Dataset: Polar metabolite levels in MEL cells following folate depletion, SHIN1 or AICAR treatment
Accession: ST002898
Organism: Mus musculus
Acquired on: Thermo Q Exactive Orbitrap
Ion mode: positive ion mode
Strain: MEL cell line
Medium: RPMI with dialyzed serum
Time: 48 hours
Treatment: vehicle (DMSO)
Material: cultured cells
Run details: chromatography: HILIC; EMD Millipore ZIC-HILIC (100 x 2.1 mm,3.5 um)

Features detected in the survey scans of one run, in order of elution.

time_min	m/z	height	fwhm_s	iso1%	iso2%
18.18	494.769	1.2e6	9	8	23
18.20	145.931	8.3e5	19	-	-
18.20	534.761	5.9e5	9	-	-
18.20	144.934	5.5e5	11	-	-
18.20	240.886	5.3e5	14	-	-
18.20	144.922	4.7e5	9	-	-
18.20	618.769	3.8e5	10	-	-
18.20	346.851	3.2e5	11	-	-
18.21	350.848	2.5e6	11	6	16
18.23	388.804	2.6e6	10	-	-
18.23	428.797	1.7e6	10	4	26
18.23	328.866	1.3e6	13	3	13
18.23	450.805	9.3e5	10	6	19
18.23	412.848	8.2e5	11	6	-
18.23	472.787	6.7e5	10	16	20
18.23	574.805	5.9e5	13	-	-
18.23	534.787	5.1e5	11	4	23
18.23	596.787	4.8e5	10	-	-
18.23	550.735	3.9e5	10	-	-
18.23	616.706	3.2e5	11	-	-
18.23	634.743	2.9e5	10	-	-
18.23	284.876	6.4e5	13	-	-
18.25	512.805	7.3e5	10	7	22
18.25	390.802	5.7e5	10	-	-
18.25	612.761	4.0e5	11	-	-
18.25	550.761	3.4e5	11	-	-
18.25	718.725	3.0e5	7	-	-
18.27	366.822	1.8e6	13	4	18
18.27	404.778	1.5e6	10	4	28
18.27	444.771	9.3e5	10	4	31
18.27	510.743	8.2e5	10	6	23
18.27	428.822	6.7e5	10	6	23
18.27	80.954	5.3e5	19	-	-
18.27	488.761	4.9e5	10	-	-
18.28	284.838	1.9e6	13	3	8
18.28	344.840	9.7e5	12	-	-
18.28	528.779	5.3e5	12	-	-
18.30	382.796	1.5e6	12	3	-
18.30	466.779	6.8e5	10	-	-
18.30	444.796	6.6e5	13	7	30
18.30	526.717	5.6e5	10	3	33
18.30	460.745	5.2e5	10	-	-
18.30	590.780	5.1e5	13	-	-
18.30	244.884	5.0e5	13	-	-
18.30	566.734	3.0e5	12	-	-
18.30	482.753	3.9e5	12	-	-
18.30	542.691	2.9e5	12	-	-
18.32	338.806	2.1e6	13	3	30
18.32	96.928	1.2e6	22	-	-
18.32	260.858	1.0e6	16	-	-
18.32	420.752	6.8e5	12	6	41
18.32	606.754	4.2e5	13	-	-
18.32	504.735	3.3e5	10	7	53
18.32	322.858	3.0e5	13	-	-
18.32	628.735	2.9e5	12	22	40
18.33	544.753	4.0e5	12	-	-
18.35	360.814	7.8e5	14	5	42
18.35	460.770	5.7e5	13	5	-
18.35	384.794	4.4e5	12	7	-
18.35	300.812	1.4e6	14	2	10
18.39	232.842	1.4e6	16	-	-
18.39	354.780	1.1e6	13	-	-
18.39	276.832	9.6e5	16	-	-
18.39	398.770	8.0e5	13	4	36
18.39	316.786	5.8e5	13	4	15
18.39	138.920	5.2e5	30	-	-
18.39	356.778	3.5e5	14	-	-
18.39	436.726	3.1e5	13	-	-
18.39	498.727	2.9e5	11	-	-
18.40	376.788	6.0e5	15	4	33
18.42	314.788	1.6e6	15	-	-
18.42	180.872	4.2e5	17	-	-
18.42	234.840	3.6e5	16	-	-
18.42	370.754	3.1e5	13	2	42
18.42	278.830	2.9e5	15	-	-
18.54	243.981	6.1e5	32	6	13
18.54	198.923	3.1e5	25	-	-
18.62	252.049	3.3e5	32	-	-
18.87	290.884	3.0e5	22	-	-
18.94	184.920	3.8e5	34	-	-
18.99	234.918	4.7e5	43	-	-
18.99	250.892	4.1e5	27	-	-
19.02	128.954	2.2e6	33	-	-
19.02	129.139	6.2e5	9	-	-
19.06	72.081	3.2e5	73	-	-
19.09	171.149	1.1e6	90	-	-
19.11	128.107	5.4e5	100	-	-
19.16	129.139	6.2e5	42	-	-
19.16	276.196	5.7e5	117	-	-
19.16	143.040	5.6e5	45	-	-
19.54	194.085	4.2e5	114	-	-
19.56	143.040	5.5e5	19	6	-
19.56	214.091	5.1e5	114	-	-
19.76	171.149	1.1e6	65	-	-
19.79	213.099	8.2e5	114	10	-
19.94	143.040	6.4e5	24	-	-
19.99	239.139	1.1e6	114	-	-
19.99	175.119	5.6e5	97	9	-
20.24	190.108	3.0e5	111	-	-
20.34	234.077	1.3e6	100	-	-
20.34	143.040	6.1e5	54	5	-
20.34	374.904	3.3e5	80	14	-
20.56	234.918	8.6e5	9	-	-
20.56	168.946	5.9e5	12	-	-
20.56	144.928	5.7e5	35	-	-
20.56	274.910	4.7e5	3	-	-
20.74	144.982	5.8e5	26	-	-
20.82	113.964	1.7e6	18	-	-
